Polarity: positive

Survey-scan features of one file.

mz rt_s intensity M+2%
491.422 945 1.3e2 -
650.640 945 1.2e2 -
462.399 945 9.5e1 -
623.618 945 9.4e1 -
485.482 945 8.9e1 -
335.278 945 8.9e1 -
472.472 945 5.7e1 -
678.241 945 5.0e1 -
617.566 946 1.1e2 -
670.594 946 1.1e2 -
486.396 946 6.1e1 -
497.380 946 4.5e1 -
398.364 946 4.5e1 -
696.623 946 4.3e1 -
607.579 946 1.3e2 -
454.431 946 1.3e2 -
645.596 946 9.0e1 -
448.382 946 8.4e1 -
613.525 946 8.2e1 -
391.284 946 7.6e1 -
682.608 946 7.3e1 -
514.422 946 7.1e1 -
659.613 946 6.1e1 -
659.497 946 5.9e1 -
713.625 946 5.2e1 -
747.538 946 4.6e1 -
431.324 946 3.8e1 -
414.407 946 3.5e1 -
516.439 947 1.4e2 -
493.444 947 1.4e2 -
619.575 947 1.3e2 -
423.352 947 1.3e2 -
424.364 947 1.3e2 -
545.469 947 1.2e2 -
517.435 947 1.2e2 -
459.350 947 9.2e1 -
515.420 947 8.6e1 -
451.385 947 8.4e1 -
439.385 947 8.3e1 -
698.626 947 7.7e1 -
406.333 947 5.0e1 -
393.315 947 4.4e1 -
519.462 947 1.3e2 -
571.467 947 1.2e2 -
621.597 947 1.1e2 -
503.424 947 1.0e2 -
514.516 947 8.7e1 -
460.378 947 7.5e1 -
426.400 947 7.1e1 -
641.563 947 7.0e1 -
663.639 947 6.9e1 -
657.589 947 6.7e1 -
472.374 947 5.1e1 -
313.236 947 4.5e1 -
689.657 947 4.1e1 -
438.388 948 1.5e2 -
598.515 948 1.4e2 -
626.549 948 1.4e2 -
335.276 948 9.9e1 -
663.647 948 8.0e1 -
146.986 948 7.5e1 -
597.482 948 6.2e1 -
471.358 948 5.7e1 -
429.312 948 5.6e1 -
704.673 948 5.6e1 -
716.680 948 5.3e1 -
407.328 948 5.3e1 -
407.926 948 3.9e1 -
286.908 948 3.6e1 -
494.806 948 3.5e1 -
656.565 948 1.3e2 -
658.612 948 1.1e2 -
512.399 948 1.1e2 -
517.440 948 1.0e2 -
678.664 948 9.3e1 -
433.342 948 6.6e1 -
677.653 948 6.0e1 -
354.189 948 4.0e1 -
638.636 949 1.3e2 -
692.609 949 1.1e2 -
366.312 949 9.2e1 -
421.346 949 8.8e1 -
380.320 949 8.1e1 -
485.475 949 7.9e1 -
582.471 949 7.9e1 -
702.669 949 6.0e1 -
596.486 949 5.4e1 -
398.219 949 5.0e1 -
393.215 949 4.2e1 -
405.322 949 3.7e1 -
519.454 949 1.4e2 -
465.405 949 1.3e2 -
672.618 949 1.2e2 -
475.390 949 1.1e2 -
674.638 949 1.1e2 -
447.353 949 1.0e2 -
673.611 949 7.1e1 -
408.350 949 7.1e1 -
469.357 949 6.0e1 -
665.659 949 5.7e1 -
291.252 949 5.2e1 -
644.471 949 5.1e1 -
458.456 949 4.9e1 -
145.957 949 4.6e1 -
444.449 949 4.2e1 -
630.455 949 4.0e1 -
398.359 949 3.8e1 -
341.278 949 3.6e1 -
662.642 950 1.4e2 -
612.522 950 1.3e2 -
505.442 950 1.3e2 -
623.608 950 1.1e2 -
635.614 950 1.1e2 -
422.363 950 9.9e1 -
451.392 950 9.0e1 -
437.372 950 9.0e1 -
447.361 950 8.8e1 -
746.553 950 8.0e1 -
597.599 950 7.1e1 -
583.583 950 7.0e1 -
471.465 950 6.5e1 -
730.701 950 3.7e1 -
617.559 950 1.4e2 -
449.370 950 1.0e2 -
631.588 950 9.7e1 -
615.552 950 9.6e1 -
647.613 950 9.2e1 -
473.368 950 9.1e1 -
690.658 950 8.9e1 -
652.654 950 8.3e1 -
693.601 950 6.9e1 -
419.328 950 6.5e1 -
727.610 950 4.8e1 -
920.682 950 4.1e1 -
249.186 950 3.6e1 -
702.528 951 1.1e2 -
676.651 951 1.0e2 -
688.657 951 9.2e1 -
357.256 951 8.3e1 -
397.336 951 6.6e1 -
556.577 951 6.6e1 -
707.467 951 5.1e1 -
745.562 951 4.6e1 -
365.278 951 4.4e1 -
529.545 951 4.2e1 -
541.538 951 1.4e2 -
542.556 951 7.5e1 -
676.643 952 1.2e2 -
670.592 952 1.0e2 -
687.611 952 6.1e1 -
575.405 952 5.2e1 -
714.664 952 5.1e1 -
611.489 952 4.9e1 -
499.494 952 8.7e1 -
434.367 952 7.7e1 -
486.491 952 6.0e1 -
691.671 952 4.8e1 -
710.621 952 4.6e1 -
660.622 953 1.5e2 -
527.528 953 1.1e2 -
485.377 953 1.0e2 -
668.598 953 9.3e1 -
583.485 953 8.0e1 -
391.282 953 7.4e1 -
500.503 953 6.6e1 -
458.462 953 5.4e1 -
710.638 953 5.3e1 -
680.682 953 5.0e1 -
533.471 953 1.5e2 -
498.388 953 1.2e2 -
585.495 953 1.1e2 -
411.352 953 7.8e1 -
514.521 953 7.3e1 -
442.426 953 6.8e1 -
704.672 953 6.1e1 -
273.168 953 5.9e1 -
282.274 953 4.9e1 -
465.398 954 1.5e2 -
605.562 954 1.4e2 -
464.408 954 1.4e2 -
445.323 954 1.3e2 -
609.593 954 1.2e2 -
555.556 954 1.2e2 -
684.599 954 1.1e2 -
637.625 954 9.2e1 -
499.391 954 8.4e1 -
542.550 954 7.5e1 -
597.609 954 5.9e1 -
428.414 954 5.8e1 -
365.282 954 5.2e1 -
420.349 954 5.1e1 -
380.207 954 4.7e1 -
413.281 954 3.7e1 -
559.486 954 1.4e2 -
425.365 954 8.6e1 -
528.540 954 8.1e1 -
696.627 954 7.6e1 -
655.562 954 6.8e1 -
412.381 954 6.3e1 -
541.427 954 5.8e1 -
